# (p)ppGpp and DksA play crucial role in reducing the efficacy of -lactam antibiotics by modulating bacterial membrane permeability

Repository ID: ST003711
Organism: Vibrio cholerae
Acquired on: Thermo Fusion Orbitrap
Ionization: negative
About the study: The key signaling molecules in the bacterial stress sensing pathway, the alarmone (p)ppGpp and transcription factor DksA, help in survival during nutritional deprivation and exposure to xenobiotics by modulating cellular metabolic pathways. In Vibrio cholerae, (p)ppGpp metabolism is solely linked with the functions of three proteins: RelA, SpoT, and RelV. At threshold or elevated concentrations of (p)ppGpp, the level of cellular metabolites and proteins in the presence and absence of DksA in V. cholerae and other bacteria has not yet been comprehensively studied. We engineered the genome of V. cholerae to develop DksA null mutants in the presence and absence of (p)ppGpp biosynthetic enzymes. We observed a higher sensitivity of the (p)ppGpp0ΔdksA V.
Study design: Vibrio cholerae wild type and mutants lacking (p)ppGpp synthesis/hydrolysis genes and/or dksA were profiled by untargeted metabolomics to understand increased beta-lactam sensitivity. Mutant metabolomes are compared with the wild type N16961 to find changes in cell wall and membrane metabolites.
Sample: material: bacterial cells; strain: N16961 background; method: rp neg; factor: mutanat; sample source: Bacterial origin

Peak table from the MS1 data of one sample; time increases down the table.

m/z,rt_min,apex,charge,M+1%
268.9857,11.31,1.3e4,-,-
304.9868,11.31,1.2e4,-,-
696.4805,11.31,1.1e4,-,-
702.4332,11.31,1.1e4,-,-
383.0150,11.31,9.2e3,-,-
501.0356,11.31,9.1e3,-,-
451.0387,11.31,8.9e3,-,-
382.9949,11.31,8.8e3,-,-
269.0057,11.31,7.9e3,-,-
246.9811,11.31,7.8e3,-,-
267.1439,11.31,7.7e3,-,-
339.0086,11.31,7.5e3,-,-
267.0100,11.31,7.0e3,-,-
421.0113,11.31,6.9e3,-,-
463.0022,11.31,6.6e3,-,-
676.4567,11.31,6.6e3,-,-
701.0229,11.31,6.3e3,-,-
204.9894,11.31,6.2e3,-,-
195.0050,11.31,5.8e3,-,-
381.0190,11.31,5.6e3,-,-
324.9910,11.31,5.4e3,-,-
307.1951,11.34,2.6e4,-,-
129.9362,11.34,2.0e4,-,-
223.0200,11.34,1.6e4,-,-
505.0104,11.34,1.5e4,-,-
245.0017,11.34,1.5e4,-,-
761.4977,11.34,9.2e3,-,-
500.9991,11.34,9.1e3,-,-
344.9791,11.34,8.3e3,-,-
337.0094,11.34,7.9e3,-,-
331.0023,11.34,7.8e3,-,-
551.0325,11.34,7.7e3,-,-
128.9967,11.34,7.5e3,-,-
334.9940,11.34,7.5e3,-,-
319.0387,11.34,7.2e3,-,-
549.0169,11.34,7.1e3,-,-
732.5189,11.34,7.0e3,-,-
287.0125,11.34,6.9e3,-,-
575.0150,11.34,6.4e3,-,-
439.0015,11.34,5.9e3,-,-
445.0113,11.34,5.6e3,-,-
493.0114,11.34,5.5e3,-,-
663.0086,11.34,5.0e3,-,-
391.2886,11.34,4.9e3,-,-
408.9917,11.37,2.2e4,-,-
674.4764,11.37,1.8e4,1,42
159.0074,11.37,1.5e4,-,-
333.0183,11.37,1.2e4,-,-
91.0141,11.37,1.1e4,-,-
417.0168,11.37,9.5e3,-,-
481.0124,11.37,8.2e3,-,-
577.0312,11.37,8.1e3,-,-
599.0137,11.37,7.9e3,-,-
397.0106,11.37,7.7e3,-,-
202.9937,11.37,7.6e3,-,-
572.9982,11.37,7.6e3,-,-
513.0184,11.37,7.3e3,-,-
415.0212,11.37,7.1e3,-,-
477.0171,11.37,6.6e3,-,-
430.9959,11.37,6.4e3,-,-
615.0453,11.37,6.2e3,-,-
437.0037,11.37,6.2e3,-,-
482.9888,11.37,6.0e3,-,-
495.0081,11.37,6.0e3,-,-
351.0451,11.37,6.0e3,-,-
543.0085,11.37,5.8e3,-,-
471.0078,11.37,5.5e3,-,-
295.0013,11.37,5.5e3,-,-
401.0419,11.37,5.4e3,-,-
475.0209,11.37,5.4e3,-,-
507.0071,11.37,4.6e3,-,-
409.2363,11.40,2.4e4,-,-
473.0041,11.40,1.6e4,-,-
487.0197,11.40,1.6e4,-,-
351.0090,11.40,1.2e4,-,-
218.9884,11.40,1.2e4,-,-
370.9946,11.40,1.1e4,-,-
433.0116,11.40,9.3e3,-,-
233.0044,11.40,8.8e3,-,-
152.9968,11.40,8.2e3,-,-
499.0200,11.40,8.2e3,-,-
389.0052,11.40,8.1e3,-,-
133.0080,11.40,7.6e3,-,-
432.9919,11.40,7.2e3,-,-
231.0060,11.40,7.1e3,-,-
613.0123,11.40,6.8e3,-,-
617.0042,11.40,6.6e3,-,-
583.0020,11.40,6.4e3,-,-
547.0018,11.40,6.2e3,-,-
356.9794,11.40,5.9e3,-,-
470.9887,11.40,5.9e3,-,-
255.0263,11.43,1.2e4,-,-
401.0058,11.43,9.7e3,-,-
465.0179,11.43,9.4e3,-,-
369.0355,11.43,8.8e3,-,-
669.0174,11.43,7.1e3,-,-
174.9987,11.43,6.9e3,-,-
377.0040,11.43,6.4e3,-,-
511.0015,11.43,5.9e3,-,-
495.0279,11.43,5.8e3,-,-
419.0131,11.43,5.7e3,-,-
514.9953,11.43,5.4e3,-,-
483.0452,11.43,5.2e3,-,-
200.9981,11.45,1.2e4,-,-
385.0104,11.45,1.2e4,-,-
339.2787,11.45,9.1e3,-,-
386.9900,11.45,9.1e3,-,-
531.0088,11.45,8.5e3,-,-
365.0041,11.45,8.4e3,-,-
207.0050,11.45,8.2e3,-,-
227.0113,11.45,8.2e3,-,-
269.0020,11.45,7.7e3,-,-
269.2125,11.45,6.6e3,-,-
563.0151,11.45,6.4e3,-,-
481.0294,11.45,6.0e3,-,-
426.9825,11.45,5.9e3,-,-
344.9973,11.45,5.9e3,-,-
399.0263,11.45,5.7e3,-,-
499.0027,11.45,5.4e3,-,-
348.9928,11.48,8.7e3,-,-
406.9957,11.48,8.1e3,-,-
220.9844,11.48,6.4e3,-,-
631.0201,11.48,6.4e3,-,-
374.9893,11.48,6.0e3,-,-
273.0169,11.51,2.6e4,-,-
367.0198,11.51,9.2e3,-,-
325.0093,11.51,6.5e3,-,-
431.0326,11.51,4.7e3,-,-
419.0324,11.54,9.0e3,-,-
206.9886,11.54,8.0e3,-,-
388.9856,11.54,7.6e3,-,-
655.0013,11.54,6.6e3,-,-
92.9955,11.54,6.1e3,-,-
579.0275,11.54,5.9e3,-,-
337.1845,11.54,5.6e3,-,-
221.0044,11.54,5.3e3,-,-
92.0076,11.54,5.1e3,-,-
173.9261,11.57,1.8e4,-,-
339.2751,11.57,1.1e4,-,-
529.0111,11.57,7.6e3,-,-
354.9835,11.57,7.5e3,-,-
633.0358,11.57,7.2e3,-,-
306.9826,11.57,5.3e3,-,-
466.9960,11.57,5.0e3,-,-
286.9964,11.60,1.1e4,-,-
761.4978,11.60,7.5e3,-,-
468.9926,11.60,7.0e3,-,-
117.0555,11.60,7.0e3,-,-
159.0662,11.60,6.6e3,-,-
431.0155,11.60,6.6e3,-,-
531.0264,11.60,6.1e3,-,-
615.0084,11.60,5.8e3,-,-
645.0184,11.60,4.8e3,-,-
303.2001,11.63,3.2e4,-,-
367.2313,11.63,2.8e4,1,24
730.5033,11.63,2.4e4,1,54
662.4669,11.63,2.3e4,-,-
134.8945,11.63,2.1e4,-,-
802.4730,11.63,2.0e4,1,68
788.4181,11.63,1.6e4,1,51
212.9956,11.63,1.3e4,-,-
336.9936,11.63,1.1e4,-,-
303.0074,11.63,1.1e4,-,-
435.2519,11.63,9.8e3,-,-
339.1214,11.63,9.3e3,-,-
182.9886,11.63,8.7e3,-,-
355.1950,11.63,8.1e3,-,-
497.0241,11.63,7.5e3,-,-
146.9874,11.63,7.0e3,-,-
416.9998,11.63,6.9e3,-,-
342.9998,11.63,6.8e3,-,-
165.0192,11.63,5.9e3,-,-
255.0063,11.63,5.9e3,-,-
257.0019,11.63,4.8e3,-,-
613.0295,11.63,4.4e3,-,-
728.4491,11.66,1.9e4,1,42
752.4917,11.66,1.9e4,-,-
294.9824,11.66,1.5e4,-,-
747.4555,11.66,1.2e4,-,-
293.1760,11.66,1.1e4,-,-
208.9843,11.66,8.0e3,-,-
269.0057,11.66,7.6e3,-,-
90.9952,11.66,7.4e3,-,-
497.0049,11.66,6.7e3,-,-
257.0055,11.66,6.7e3,-,-
436.9865,11.66,6.6e3,-,-
347.0136,11.66,6.5e3,-,-
143.0712,11.66,6.5e3,-,-
98.9390,11.69,2.2e4,-,-
254.9899,11.69,1.3e4,-,-
283.0013,11.69,1.2e4,-,-
222.9836,11.69,1.1e4,-,-
288.9919,11.69,9.3e3,-,-
238.9950,11.69,9.2e3,-,-
253.0107,11.69,7.9e3,-,-
142.9924,11.69,7.8e3,-,-
356.9993,11.69,7.4e3,-,-
659.4664,11.69,7.1e3,-,-
322.9774,11.69,7.1e3,-,-
565.0113,11.69,6.9e3,-,-
